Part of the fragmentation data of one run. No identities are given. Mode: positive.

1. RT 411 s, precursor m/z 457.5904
++, 5–20 %: [255.1040,267.1603,281.1873,393.2301,405.2630]
+++, 20–50 %: [263.0870,397.3012,403.2350,423.2532,438.2224,440.2731,441.2626]
++++, > 50 %: [421.2239,439.2346]

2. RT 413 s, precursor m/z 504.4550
++, 5–20 %: [365.0904,450.4787,451.3010,457.2368,458.2663,467.2875,470.3118,484.2903,488.3080]
+++, 20–50 %: [469.2875,485.2424]
++++, > 50 %: [468.3331,486.3242,487.2938]

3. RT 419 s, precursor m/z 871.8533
++, 5–20 %: [713.4427,730.4302,741.3945,827.4968,844.6165,869.4864]
+++, 20–50 %: [740.3870,826.4801,845.5150,854.4142]
++++, > 50 %: [825.5012,843.5040,844.4662,853.4625]

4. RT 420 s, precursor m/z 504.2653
+, ≤ 5 %: [375.0406,392.1917,408.3071,449.2826]
++, 5–20 %: [328.2545,450.3153,466.3109,469.3215,484.2999,485.2785]
+++, 20–50 %: [467.3016,487.2900]
++++, > 50 %: [468.3041,486.3026]

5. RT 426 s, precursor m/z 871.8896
++, 5–20 %: [712.3323,730.4017,740.4193,741.4100,758.4139,827.5366,845.4612,855.5066]
+++, 20–50 %: [826.4694,854.4968]
++++, > 50 %: [825.4997,843.4921,844.4517,853.4378]

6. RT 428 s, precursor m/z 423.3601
++, 5–20 %: [173.1581,237.1030,309.1615,317.1593,335.1430,404.2397]
+++, 20–50 %: [263.1118,265.1669,267.1888,321.1599,387.2451,403.2203,406.2568]
++++, > 50 %: [405.2657]

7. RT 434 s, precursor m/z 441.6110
++, 5–20 %: [267.1559,285.1413,317.1369,388.2311,393.2357,407.2661,422.2827]
+++, 20–50 %: [395.2847,406.2779,424.2324,425.2464]
++++, > 50 %: [387.2390,405.2446,423.2611]

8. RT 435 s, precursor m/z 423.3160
++, 5–20 %: [243.0945,265.1683,267.1927,283.1841,311.1508,323.1609,337.1866,351.2031,387.1937,395.2831,404.2750,406.2255]
+++, 20–50 %: [403.2770]
++++, > 50 %: [405.2310]

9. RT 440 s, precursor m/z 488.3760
++, 5–20 %: [215.1387,283.1391,382.2788]
+++, 20–50 %: [241.2132,304.1449,381.2392,409.3024,452.3791,453.3635,468.3063,469.3072]
++++, > 50 %: [330.2034,470.3221,471.2957]

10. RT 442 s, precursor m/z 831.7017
+, ≤ 5 %: [493.2904,577.3105,814.0557]
++, 5–20 %: [492.2806,814.4005]
+++, 20–50 %: [606.2834]
++++, > 50 %: [605.2931,813.4426]

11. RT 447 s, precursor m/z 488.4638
+, ≤ 5 %: [155.1757,217.1543,321.2161,401.1933,427.3094]
++, 5–20 %: [400.2662,409.2146,452.3681,453.2465,454.2582,469.2628,472.3457]
+++, 20–50 %: [471.3320]
++++, > 50 %: [470.3254]

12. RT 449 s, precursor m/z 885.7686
++, 5–20 %: [726.3849,727.3816,744.4782,754.3741,841.4576,883.5062]
+++, 20–50 %: [840.5214,859.4979,867.4353,868.4630,882.4891]
++++, > 50 %: [839.4969,857.5535,858.5205]

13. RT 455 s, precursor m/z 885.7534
++, 5–20 %: [726.3981,744.4797,755.4657,772.4495,883.5485]
+++, 20–50 %: [754.4114,839.5320,840.5352,841.4827,859.4938,868.4581]
++++, > 50 %: [857.5325,858.4890,867.4804]

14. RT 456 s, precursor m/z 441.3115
++, 5–20 %: [191.2089,263.1576,265.1987,283.1707,317.1960,335.1884,351.1690,387.2375,403.2258]
+++, 20–50 %: [405.2234,422.2463,424.2523]
++++, > 50 %: [421.2708,423.2644]

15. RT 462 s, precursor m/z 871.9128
++, 5–20 %: [712.3328,713.3944,731.4245,845.5341,869.5118]
+++, 20–50 %: [730.4619,740.4342,826.4822,827.5165,854.4289]
++++, > 50 %: [825.5133,843.4984,844.4737,853.4636]

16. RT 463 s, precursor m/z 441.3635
++, 5–20 %: [243.1088,267.1846,281.1491,283.1360,335.1384,353.2019,387.2302,395.2741,406.2819]
+++, 20–50 %: [422.1782,424.2975,425.2830]
++++, > 50 %: [405.2224,423.2918]

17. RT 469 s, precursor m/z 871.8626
++, 5–20 %: [712.4447,730.4711,741.4294,845.4899,867.5270]
+++, 20–50 %: [740.4541,826.5030,854.5275,869.5242]
++++, > 50 %: [825.4946,843.5238,844.5060,853.5149,868.5204]

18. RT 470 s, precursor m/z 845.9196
++, 5–20 %: [387.2146,492.2588,605.3152,619.3604,686.3622,715.3939,732.3885,733.3826,799.4776,800.4809,825.5789]
+++, 20–50 %: [714.4097,828.4172]
++++, > 50 %: [827.4750]

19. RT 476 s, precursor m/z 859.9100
+, ≤ 5 %: [633.3075,687.4824,688.4857,831.5375]
++, 5–20 %: [728.4197,729.4292,746.4186,747.4447,797.5236,798.5065,813.5456,814.4975]
++++, > 50 %: [841.5244,842.4514]

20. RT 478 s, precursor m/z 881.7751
++, 5–20 %: [723.3966,740.3478,741.3315,750.4175,826.5330,837.5961,855.5362,863.5762,864.4344]
+++, 20–50 %: [825.5449,835.4668,836.5519]
++++, > 50 %: [853.5319,854.4954]

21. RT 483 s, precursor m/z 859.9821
+, ≤ 5 %: [544.2630,616.3531,747.4075,815.5412]
++, 5–20 %: [615.3193,729.4208,746.4399,797.4667,813.4902,814.4925,831.5660]
+++, 20–50 %: [728.4103,842.4653]
++++, > 50 %: [841.5150]

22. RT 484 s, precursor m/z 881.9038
++, 5–20 %: [723.4070,741.4785,768.3712,825.5819,826.6094,836.5059,837.5325]
+++, 20–50 %: [740.3928,835.4975,855.5527,863.5361,864.4872]
++++, > 50 %: [853.5209,854.5272]

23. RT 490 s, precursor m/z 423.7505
++, 5–20 %: [215.1769,281.1752,299.1089,325.1865,327.2183,335.1989,354.1982,365.2899,387.2622,395.2708,407.2907]
+++, 20–50 %: [353.1891,406.1939]
++++, > 50 %: [405.2458]

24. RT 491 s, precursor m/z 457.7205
++, 5–20 %: [283.1528,299.1608,301.1573,343.1920,353.1971,395.2249,422.2685,423.2867,437.2328]
+++, 20–50 %: [421.2288,438.2449,440.2346,441.2676]
++++, > 50 %: [439.2265]

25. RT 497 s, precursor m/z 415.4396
+, ≤ 5 %: [144.8781,251.1497,279.1572,398.1059]
++, 5–20 %: [120.1044,127.0696,133.0939,247.0695,258.9976,277.0969,295.9936,397.1333]
+++, 20–50 %: [295.0172]
++++, > 50 %: [119.0983]

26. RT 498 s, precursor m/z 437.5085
++, 5–20 %: [229.0539,243.0887,277.1467,304.1784,305.0971,345.1483,369.1056,393.2373,407.1730,419.1988]
+++, 20–50 %: [367.2937,403.1944]
++++, > 50 %: [303.1038,421.2335]

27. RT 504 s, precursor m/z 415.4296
+, ≤ 5 %: [303.0490,396.2337]
++, 5–20 %: [120.1036,127.0354,133.1189,247.0552,259.0218,277.0923,279.0432,395.1934,397.1976,398.2343]
+++, 20–50 %: [295.0665]
++++, > 50 %: [119.1152]

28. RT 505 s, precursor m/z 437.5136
++, 5–20 %: [245.0639,281.1071,411.2299]
+++, 20–50 %: [283.1450,304.0539,391.1561,393.2154,401.2912,403.3156,409.2421,420.1337]
++++, > 50 %: [303.0890,419.2040,421.2480]

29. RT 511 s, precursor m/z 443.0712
+, ≤ 5 %: [193.1411,216.1924,233.1388,267.1367,337.1496,390.2858,405.2289]
++, 5–20 %: [389.2546,423.2763]
+++, 20–50 %: [215.1893,408.2626,426.2604]
++++, > 50 %: [407.2646,425.2481]

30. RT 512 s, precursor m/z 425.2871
+, ≤ 5 %: [301.1458,311.1724,323.0975,390.2578,405.2705]
++, 5–20 %: [215.1376,267.1363,319.1772,337.1765,389.2530,406.2666,409.2999]
+++, 20–50 %: [408.2642]
++++, > 50 %: [407.2355]

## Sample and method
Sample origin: Fungi
Acquired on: amaZon X
Preparation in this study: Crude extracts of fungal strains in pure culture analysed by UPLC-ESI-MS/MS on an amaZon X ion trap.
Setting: root endosphere isolate
Method: UPLC-ESI-MS/MS, amaZon X
Material: crude extract of pure fungal culture
Data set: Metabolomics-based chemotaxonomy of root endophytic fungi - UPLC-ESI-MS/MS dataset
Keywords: Endophytes, Fungi
